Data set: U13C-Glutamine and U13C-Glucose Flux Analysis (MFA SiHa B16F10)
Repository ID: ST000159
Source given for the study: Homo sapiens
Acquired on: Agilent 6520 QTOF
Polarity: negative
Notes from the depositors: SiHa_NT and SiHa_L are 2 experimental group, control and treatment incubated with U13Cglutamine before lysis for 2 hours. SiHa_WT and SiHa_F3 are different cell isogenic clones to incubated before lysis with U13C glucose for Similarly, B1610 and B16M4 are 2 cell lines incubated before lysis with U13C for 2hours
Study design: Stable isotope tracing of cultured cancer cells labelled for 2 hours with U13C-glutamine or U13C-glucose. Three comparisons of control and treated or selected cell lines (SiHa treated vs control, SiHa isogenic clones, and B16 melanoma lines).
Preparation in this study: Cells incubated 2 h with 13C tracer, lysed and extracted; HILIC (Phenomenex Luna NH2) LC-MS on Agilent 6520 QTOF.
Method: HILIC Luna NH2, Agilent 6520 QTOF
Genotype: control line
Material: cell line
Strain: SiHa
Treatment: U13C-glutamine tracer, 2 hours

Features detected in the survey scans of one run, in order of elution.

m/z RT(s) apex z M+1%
806.988 1541 1.5e3 - -
120.037 1541 9.9e2 - -
177.040 1542 1.2e3 - -
276.880 1543 2.4e3 - -
330.898 1543 1.7e3 - -
373.869 1544 1.1e3 - -
690.761 1545 1.2e3 - -
275.108 1545 1.1e3 - -
434.830 1545 1.0e3 - -
595.791 1546 2.6e3 - -
544.846 1546 1.3e3 - -
286.912 1547 1.1e3 - -
362.896 1547 1.1e3 - -
176.930 1548 2.2e3 - -
593.779 1549 1.5e3 - -
733.773 1549 1.4e3 - -
212.914 1550 1.3e3 - -
313.898 1550 1.1e3 - -
332.879 1551 1.7e3 - -
614.784 1551 1.7e3 - -
417.871 1551 1.3e3 - -
313.901 1551 1.2e3 - -
252.923 1551 1.0e3 - -
733.763 1552 1.2e3 - -
514.947 1553 1.2e3 - -
543.848 1553 1.0e3 - -
698.761 1556 1.3e3 - -
674.795 1556 1.2e3 - -
150.938 1557 1.2e3 - -
794.736 1557 9.9e2 - -
176.043 1558 2.2e3 - -
355.854 1558 1.2e3 - -
450.782 1558 1.1e3 - -
314.879 1559 3.0e3 - -
762.766 1560 1.4e3 - -
254.952 1560 1.2e3 - -
733.770 1561 1.3e3 - -
611.791 1561 1.0e3 - -
275.106 1562 1.6e3 - -
176.929 1563 2.1e3 - -
350.913 1563 1.5e3 - -
408.827 1564 1.6e3 1 30
374.853 1566 2.6e3 - -
640.782 1566 2.4e3 1 41
330.899 1566 1.5e3 - -
208.073 1566 1.5e3 - -
276.929 1566 1.4e3 - -
212.915 1566 1.2e3 - -
631.793 1566 1.0e3 - -
516.818 1567 1.9e3 - -
340.893 1567 1.7e3 - -
690.765 1567 1.2e3 1 65
177.038 1567 1.2e3 - -
390.867 1567 9.9e2 - -
168.964 1568 1.7e3 - -
296.883 1568 1.4e3 - -
356.992 1568 1.4e3 - -
702.798 1568 1.0e3 - -
708.775 1569 1.5e3 - -
512.796 1570 1.2e3 - -
381.905 1571 1.3e3 - -
254.906 1572 3.1e3 - -
175.957 1572 1.6e3 - -
212.913 1572 1.4e3 - -
655.794 1573 3.1e3 - -
726.786 1573 1.5e3 - -
320.884 1573 1.5e3 - -
538.806 1573 1.5e3 - -
356.851 1573 9.9e2 - -
417.874 1573 9.9e2 - -
613.785 1575 1.9e3 - -
595.797 1576 2.3e3 - -
332.883 1576 2.2e3 1 30
598.820 1576 1.3e3 - -
555.813 1576 1.2e3 - -
320.887 1577 1.5e3 - -
562.828 1577 1.0e3 - -
390.814 1578 1.0e3 - -
654.759 1578 1.0e3 - -
882.745 1579 1.1e3 - -
270.931 1580 1.5e3 - -
350.863 1580 1.5e3 - -
275.105 1580 1.2e3 - -
254.952 1580 1.2e3 - -
400.861 1581 2.0e3 - -
516.814 1581 1.9e3 - -
942.717 1581 1.2e3 - -
374.852 1582 2.3e3 - -
838.744 1583 1.9e3 - -
358.879 1583 1.8e3 - -
736.767 1583 1.4e3 - -
674.786 1583 1.3e3 - -
658.791 1584 2.7e3 1 41
317.891 1584 2.0e3 - -
684.787 1584 1.7e3 1 50
864.738 1584 1.7e3 - -
350.908 1584 1.4e3 - -
265.004 1584 1.2e3 - -
553.818 1585 3.2e3 - -
561.819 1585 1.3e3 - -
512.801 1585 1.1e3 - -
561.814 1586 1.5e3 - -
198.955 1586 1.2e3 - -
422.863 1586 9.9e2 - -
778.773 1587 1.3e3 1 54
313.898 1587 1.2e3 - -
174.057 1588 1.8e3 - -
177.039 1588 1.6e3 - -
648.808 1588 1.1e3 - -
839.745 1589 1.4e3 - -
254.957 1589 1.3e3 - -
717.766 1589 1.1e3 - -
516.805 1590 2.4e3 - -
340.895 1590 1.6e3 - -
348.863 1590 1.5e3 - -
804.767 1590 1.4e3 - -
314.882 1591 2.9e3 - -
812.747 1591 1.3e3 - -
576.820 1591 1.2e3 - -
433.831 1591 1.2e3 - -
176.981 1591 1.2e3 - -
673.775 1591 1.1e3 - -
554.816 1592 2.7e3 - -
632.791 1592 1.2e3 - -
478.837 1593 2.5e3 - -
317.893 1593 1.9e3 - -
742.757 1593 1.3e3 - -
452.821 1594 1.8e3 - -
175.958 1594 1.8e3 - -
863.741 1594 1.1e3 - -
840.742 1594 1.1e3 - -
562.824 1595 1.2e3 - -
350.914 1595 1.2e3 - -
417.870 1595 1.1e3 - -
434.830 1595 1.0e3 - -
272.885 1596 2.3e3 - -
330.848 1596 1.9e3 - -
786.757 1596 1.4e3 - -
350.858 1596 1.3e3 - -
654.750 1596 1.2e3 - -
595.788 1597 2.5e3 - -
630.793 1597 2.0e3 - -
597.820 1597 1.7e3 - -
176.934 1598 1.9e3 - -
157.947 1598 1.1e3 - -
491.801 1599 2.3e3 - -
672.753 1599 2.0e3 - -
434.971 1599 1.6e3 - -
408.822 1599 1.5e3 - -
195.033 1599 1.3e3 - -
597.813 1600 1.6e3 - -
717.755 1600 1.1e3 - -
168.964 1601 1.7e3 - -
561.815 1601 1.1e3 - -
537.806 1602 2.7e3 - -
434.969 1602 1.5e3 1 45
276.926 1602 1.5e3 - -
690.760 1602 1.5e3 - -
313.898 1602 1.2e3 - -
296.883 1602 1.1e3 - -
516.813 1603 1.8e3 - -
208.935 1603 1.4e3 - -
431.834 1604 3.1e3 - -
271.097 1604 1.3e3 - -
192.069 1604 1.2e3 - -
447.272 1604 1.1e3 - -
508.810 1605 1.4e3 - -
550.767 1606 3.1e3 - -
196.993 1606 1.4e3 - -
276.880 1607 2.7e3 - -
492.801 1607 2.3e3 1 44
551.802 1607 1.8e3 - -
356.994 1607 1.7e3 - -
373.865 1607 1.5e3 - -
614.780 1607 1.1e3 - -
448.263 1607 1.0e3 - -
519.315 1607 9.8e2 - -
432.832 1608 3.2e3 - -
628.744 1608 1.2e3 - -
295.889 1609 2.5e3 - -
296.887 1609 1.3e3 - -
402.196 1609 1.2e3 - -
446.265 1610 1.0e3 - -
463.270 1610 9.8e2 - -
461.283 1611 1.4e3 - -
409.204 1611 1.1e3 - -
195.033 1612 1.2e3 - -
626.333 1612 1.2e3 - -
276.927 1612 1.0e3 - -
658.357 1612 1.0e3 - -
318.150 1613 1.2e3 - -
215.912 1613 1.1e3 - -
651.358 1613 9.8e2 - -
609.345 1614 1.2e3 - -
355.856 1614 1.1e3 - -
277.122 1614 1.1e3 - -
649.360 1614 1.0e3 - -
431.227 1614 1.0e3 - -
683.373 1615 1.0e3 - -
623.369 1616 1.2e3 - -
